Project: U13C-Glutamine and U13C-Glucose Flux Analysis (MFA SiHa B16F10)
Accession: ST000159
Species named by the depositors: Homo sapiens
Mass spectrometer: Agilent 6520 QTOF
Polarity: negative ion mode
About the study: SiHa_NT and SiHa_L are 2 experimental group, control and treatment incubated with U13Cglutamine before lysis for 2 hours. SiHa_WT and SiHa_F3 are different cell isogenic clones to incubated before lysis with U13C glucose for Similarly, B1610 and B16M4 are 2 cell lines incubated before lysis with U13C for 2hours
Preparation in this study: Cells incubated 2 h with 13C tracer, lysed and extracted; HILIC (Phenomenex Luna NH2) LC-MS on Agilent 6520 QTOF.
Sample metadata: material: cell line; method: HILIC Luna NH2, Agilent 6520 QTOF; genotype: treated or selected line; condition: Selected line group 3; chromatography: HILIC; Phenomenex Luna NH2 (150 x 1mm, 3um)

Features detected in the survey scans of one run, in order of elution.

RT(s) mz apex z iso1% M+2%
319 342.141 2.8e3 - - -
319 892.587 2.6e3 - - -
319 215.033 2.6e3 - - -
319 689.494 2.3e3 1 32 -
319 880.022 1.5e3 - - -
319 913.613 1.1e3 - - -
320 875.587 2.0e3 - - -
320 391.145 1.2e3 - - -
320 282.040 1.2e3 - - -
320 336.126 1.1e3 - - -
321 289.094 3.5e3 - - -
321 535.218 1.7e3 - - -
321 245.127 1.4e3 - - -
321 466.175 1.2e3 - - -
321 443.144 1.0e3 - - -
322 518.227 2.7e3 - - -
322 772.528 2.5e3 - - -
322 407.161 2.2e3 - - -
322 345.105 2.1e3 - - -
322 171.102 2.0e3 - - -
322 441.135 1.4e3 - - -
323 705.990 3.5e3 - - -
323 383.145 3.4e3 - - -
323 691.976 3.2e3 - - -
323 265.148 2.8e3 - - -
323 1176.242 2.7e3 - - -
323 310.124 2.7e3 - - -
323 152.042 2.7e3 - - -
323 519.182 2.6e3 1 40 -
323 415.155 2.2e3 - - -
323 374.124 2.0e3 - - -
323 205.085 2.0e3 - - -
323 277.153 1.8e3 - - -
323 237.091 1.7e3 - - -
323 243.171 1.5e3 - - -
324 225.066 2.7e3 1 26 -
324 483.213 1.5e3 - - -
324 247.039 1.2e3 - - -
324 329.188 1.1e3 - - -
324 159.100 1.0e3 - - -
325 143.107 3.5e3 - - -
325 318.120 1.7e3 - - -
325 357.139 1.5e3 - - -
325 913.625 1.1e3 - - -
326 498.288 3.3e3 - - -
326 372.111 2.4e3 - - -
326 441.131 1.3e3 - - -
326 389.306 1.2e3 - - -
327 301.096 3.1e3 - - -
327 329.106 1.2e3 - - -
328 233.092 1.9e3 - - -
328 429.159 1.8e3 1 45 -
328 557.240 1.4e3 - - -
328 174.955 1.2e3 - - -
328 479.175 1.0e3 - - -
329 460.178 3.5e3 1 32 -
329 272.100 1.0e3 - - -
331 360.116 2.4e3 - - -
331 324.110 1.9e3 - - -
331 347.081 1.3e3 - - -
332 641.212 1.2e3 - - -
332 341.123 1.0e3 - - -
333 275.107 1.2e3 - - -
333 835.545 1.0e3 - - -
335 150.040 3.4e3 - - -
335 373.161 1.2e3 - - -
338 115.043 3.3e3 - - -
339 842.587 3.1e3 - - -
339 429.169 1.2e3 - - -
339 468.156 1.1e3 - - -
340 291.103 1.1e3 - - -
341 230.046 1.4e3 - - -
341 272.103 1.2e3 - - -
341 243.174 1.2e3 - - -
341 258.922 1.1e3 - - -
342 598.310 1.2e3 - - -
342 286.101 1.1e3 - - -
343 843.593 1.9e3 - - -
343 416.145 1.0e3 - - -
344 805.580 2.7e3 - - -
345 329.100 1.8e3 - - -
345 212.074 1.2e3 - - -
345 283.031 1.1e3 - - -
346 502.200 1.9e3 - - -
346 326.026 1.3e3 - - -
347 221.011 1.8e3 - - -
347 188.034 1.6e3 - - -
347 894.596 1.6e3 - - -
349 225.071 1.2e3 - - -
349 201.038 1.2e3 - - -
350 266.014 1.1e3 - - -
350 416.150 1.1e3 - - -
351 1151.704 1.2e3 1 89 -
352 237.089 1.1e3 - - -
353 188.037 1.6e3 - - -
353 245.125 1.3e3 - - -
353 845.593 1.0e3 - - -
354 346.089 1.1e3 - - -
355 807.571 1.1e3 - - -
356 141.016 2.1e3 - - -
357 272.100 1.2e3 - - -
358 212.079 1.1e3 - - -
359 806.565 2.4e3 - - -
359 221.047 2.2e3 - - -
359 869.591 1.8e3 - - -
360 661.268 1.1e3 - - -
361 177.043 1.6e3 - - -
361 468.157 1.5e3 - - -
361 546.133 1.0e3 - - -
362 868.584 3.0e3 - - -
362 870.590 1.5e3 - - -
362 417.076 1.2e3 - - -
364 807.565 1.3e3 - - -
364 354.855 1.1e3 - - -
364 352.143 1.0e3 - - -
365 275.104 1.3e3 - - -
365 871.597 1.1e3 - - -
366 750.540 1.6e3 - - -
366 546.127 1.2e3 - - -
366 253.019 1.1e3 - - -
366 243.170 1.1e3 - - -
367 832.582 1.5e3 1 70 -
368 416.144 1.5e3 - - -
368 247.047 1.5e3 - - -
368 285.045 1.2e3 - - -
368 319.122 1.1e3 - - -
368 201.036 1.1e3 - - -
369 740.522 3.7e3 1 51 -
369 723.515 2.7e3 - - -
370 136.936 3.3e3 - - -
370 830.591 2.7e3 1 57 -
370 391.126 1.6e3 - - -
370 233.092 1.4e3 - - -
370 662.231 1.3e3 - - -
371 391.288 2.7e3 - - -
371 484.216 1.6e3 - - -
371 802.590 1.3e3 - - -
371 352.856 1.0e3 - - -
372 173.092 1.2e3 - - -
373 789.583 3.4e3 - - -
373 702.508 1.1e3 - - -
373 751.540 1.1e3 - - -
374 352.083 2.0e3 - - -
375 344.092 1.4e3 - - -
375 335.133 1.3e3 - - -
375 127.052 1.1e3 - - -
376 673.497 1.7e3 - - -
377 275.106 1.7e3 - - -
377 212.076 1.2e3 - - -
377 235.179 1.1e3 - - -
377 197.019 1.1e3 - - -
378 345.087 3.5e3 - - -
380 724.519 1.2e3 - - -
381 765.548 1.5e3 - - -
381 702.517 1.1e3 1 63 -
381 233.045 1.0e3 - - -
382 443.132 1.6e3 - - -
382 336.898 1.2e3 - - -
383 698.512 3.6e3 - - -
383 247.042 2.2e3 - - -
383 604.333 1.6e3 1 51 -
384 345.139 1.9e3 - - -
384 291.103 1.2e3 - - -
385 265.147 2.9e3 - - -
385 165.064 2.0e3 - - -
386 221.053 3.6e3 - - -
386 441.133 2.8e3 - - -
387 177.040 1.6e3 - - -
387 212.080 1.1e3 - - -
388 192.064 2.2e3 - - -
388 155.947 1.6e3 - - -
388 443.136 1.6e3 - - -
388 131.069 1.3e3 - - -
388 795.566 1.2e3 - - -
388 773.530 1.0e3 - - -
389 258.920 1.7e3 - - -
389 286.099 1.3e3 - - -
390 247.043 3.6e3 - - -
390 702.510 1.2e3 - - -
390 442.134 1.2e3 - - -
390 367.242 1.1e3 - - -
391 619.289 1.2e3 1 35 -
391 292.070 1.1e3 - - -
391 171.136 1.1e3 - - -
392 208.070 2.3e3 - - -
392 256.096 1.7e3 - - -
392 285.044 1.5e3 - - -
392 700.505 1.0e3 - - -
393 391.123 2.1e3 - - -
393 603.330 1.8e3 - - -
393 155.946 1.5e3 - - -
393 237.092 1.4e3 - - -
393 352.141 1.1e3 - - -
394 573.482 3.3e3 - - -
394 229.093 1.9e3 - - -
394 443.131 1.7e3 - - -
394 442.189 1.1e3 - - -
395 223.048 1.4e3 - - -
395 239.078 1.4e3 - - -
395 261.126 1.1e3 - - -
395 334.134 1.0e3 - - -
396 790.558 1.6e3 - - -
396 170.043 1.1e3 - - -
396 635.207 1.1e3 1 45 -
397 249.029 1.8e3 - - -
398 331.266 1.6e3 - - -
398 182.045 1.6e3 - - -
398 413.169 1.3e3 - - -
399 352.082 2.5e3 - - -
399 91.051 1.0e3 - - -
400 792.570 3.0e3 - - -
400 173.094 1.7e3 - - -
401 599.502 2.9e3 - - -
401 699.507 2.6e3 1 36 -
401 352.139 1.3e3 - - -
402 157.086 1.2e3 - - -
402 197.021 1.2e3 - - -
403 174.059 3.1e3 - - -
403 156.946 1.2e3 - - -
403 209.067 1.0e3 - - -
404 578.499 1.9e3 - - -
405 576.490 2.0e3 1 58 -
405 575.484 1.9e3 - - -
405 205.157 1.1e3 - - -
406 173.957 2.3e3 - - -
406 793.572 1.7e3 - - -
406 430.059 1.0e3 - - -
407 582.510 2.3e3 - - -
407 598.305 2.0e3 - - -
407 229.151 1.3e3 - - -
408 794.554 2.2e3 - - -
408 166.056 1.3e3 - - -
408 848.622 1.2e3 - - -
409 600.520 1.6e3 - - -
409 359.118 1.2e3 - - -
409 182.050 1.1e3 - - -
409 540.520 1.1e3 - - -
409 239.070 1.1e3 - - -
409 233.043 1.0e3 - - -
410 580.504 2.2e3 - - -
410 174.956 2.1e3 - - -
410 348.152 1.7e3 - - -
410 466.177 1.4e3 - - -
410 147.042 1.2e3 - - -
410 186.972 1.1e3 - - -
411 253.018 1.2e3 - - -
411 432.146 1.2e3 - - -
411 199.171 1.2e3 - - -
412 232.923 2.0e3 - - -
412 256.095 1.6e3 - - -
412 584.517 1.4e3 - - -
412 292.890 1.1e3 - - -
413 345.131 2.6e3 1 27 -
413 173.101 1.8e3 - - -
413 116.962 1.5e3 - - -
413 391.123 1.2e3 - - -
414 174.099 1.4e3 - - -
414 256.233 1.0e3 - - -
415 599.232 3.8e3 - - -
415 93.034 2.0e3 - - -
415 854.560 1.6e3 1 49 -
416 599.513 2.0e3 - - -
416 120.038 1.9e3 - - -
416 352.145 1.3e3 - - -
416 233.046 1.0e3 - - -
417 850.625 1.9e3 1 51 -
417 601.528 1.0e3 - - -
418 728.524 1.6e3 - - -
418 848.614 1.5e3 - - -
418 212.078 1.3e3 - - -
418 542.523 1.1e3 - - -
418 571.287 1.1e3 - - -
419 131.069 2.5e3 - - -
419 574.298 1.3e3 - - -
419 390.812 1.3e3 - - -
419 583.513 1.2e3 - - -
420 212.076 1.4e3 - - -
420 795.558 1.2e3 1 72 44
421 335.138 1.8e3 - - -
421 194.939 1.2e3 - - -
422 600.300 2.9e3 - - -
422 606.558 1.2e3 - - -
422 544.529 1.2e3 - - -
422 138.019 1.1e3 - - -
422 758.567 1.1e3 1 54 -
422 571.292 1.0e3 - - -
423 604.551 1.9e3 - - -
424 600.532 1.8e3 - - -
424 823.590 1.2e3 1 82 -
424 336.898 1.1e3 - - -
425 600.233 2.0e3 - - -
425 173.096 1.9e3 - - -
425 360.124 1.2e3 - - -
425 258.920 1.2e3 - - -
426 602.544 2.0e3 - - -
426 700.505 1.2e3 - - -
426 143.108 1.2e3 - - -
426 294.101 1.1e3 - - -
427 235.180 2.8e3 - - -
428 847.610 3.0e3 - - -
428 203.077 1.3e3 - - -
428 225.076 1.0e3 - - -
429 832.514 1.8e3 - - -
429 438.173 1.3e3 - - -
429 239.067 1.1e3 - - -
430 822.587 2.5e3 - - -
430 352.855 1.4e3 - - -
430 291.102 1.2e3 - - -
430 194.940 1.1e3 - - -
430 745.556 1.0e3 - - -
431 790.542 2.7e3 - - -
431 824.601 1.0e3 1 71 -
432 218.022 2.3e3 - - -
432 286.099 1.6e3 - - -
432 833.523 1.1e3 - - -
433 940.648 2.9e3 - - -
433 208.071 2.3e3 - - -
433 599.520 1.5e3 - - -
433 295.998 1.2e3 - - -
433 212.079 1.2e3 - - -
433 480.177 1.0e3 - - -
434 345.125 1.9e3 1 33 -
434 143.106 1.6e3 - - -
434 767.540 1.4e3 - - -
434 601.232 1.2e3 - - -
434 333.120 1.2e3 - - -
435 366.150 1.9e3 - - -
435 359.116 1.6e3 - - -
435 807.505 1.1e3 - - -
435 148.046 1.1e3 - - -
435 247.050 1.0e3 - - -
436 791.544 1.6e3 - - -
436 256.237 1.3e3 - - -
437 534.222 2.6e3 1 26 -
437 407.155 2.2e3 - - -
437 289.060 1.9e3 - - -
438 806.503 1.9e3 - - -
438 388.814 1.6e3 - - -
439 392.137 3.2e3 - - -
439 291.099 1.5e3 - - -
439 384.125 1.2e3 - - -
440 809.513 1.9e3 - - -
441 399.096 2.3e3 - - -
441 345.117 1.7e3 - - -
441 354.034 1.4e3 - - -
441 120.037 1.3e3 - - -
441 143.070 1.1e3 - - -
442 808.513 2.1e3 - - -
442 389.307 1.8e3 - - -
443 171.136 1.5e3 - - -
443 941.650 1.1e3 - - -
444 272.101 2.0e3 - - -
444 247.042 1.0e3 - - -
445 466.175 1.9e3 - - -
445 386.816 1.7e3 - - -
446 280.025 1.7e3 - - -
448 74.025 1.5e3 - - -
449 205.116 1.5e3 - - -
449 202.103 1.5e3 - - -
449 965.659 1.4e3 - - -
449 967.997 1.3e3 - - -
450 289.061 1.4e3 - - -
452 262.069 2.8e3 - - -
452 448.304 1.9e3 1 37 -
452 354.851 1.2e3 - - -
452 199.168 1.0e3 - - -
453 174.102 3.6e3 - - -
453 846.598 3.5e3 - - -
453 173.093 1.8e3 - - -
453 785.518 1.1e3 - - -
455 618.431 1.7e3 - - -
456 784.514 1.7e3 - - -
456 149.027 1.1e3 - - -
457 227.200 2.4e3 - - -
457 276.053 1.6e3 - - -
458 158.081 1.8e3 - - -
458 120.039 1.8e3 - - -
458 218.020 1.3e3 - - -
458 212.079 1.2e3 - - -
459 478.162 3.4e3 - - -
459 885.584 1.4e3 1 57 -
461 759.498 1.7e3 - - -
461 328.064 1.4e3 - - -
462 616.429 1.5e3 - - -
462 212.075 1.2e3 - - -
463 884.588 3.1e3 - - -
463 838.544 1.4e3 - - -
464 810.526 1.8e3 - - -
464 487.077 1.0e3 - - -
466 343.036 3.1e3 - - -
467 228.160 3.4e3 - - -
467 479.173 1.7e3 - - -
469 182.071 3.0e3 - - -
469 733.485 2.6e3 1 32 48
469 543.015 1.5e3 - - -
469 218.023 1.3e3 - - -
470 177.035 3.3e3 - - -
470 164.064 1.6e3 - - -
470 389.305 1.4e3 - - -
470 345.103 1.2e3 - - -
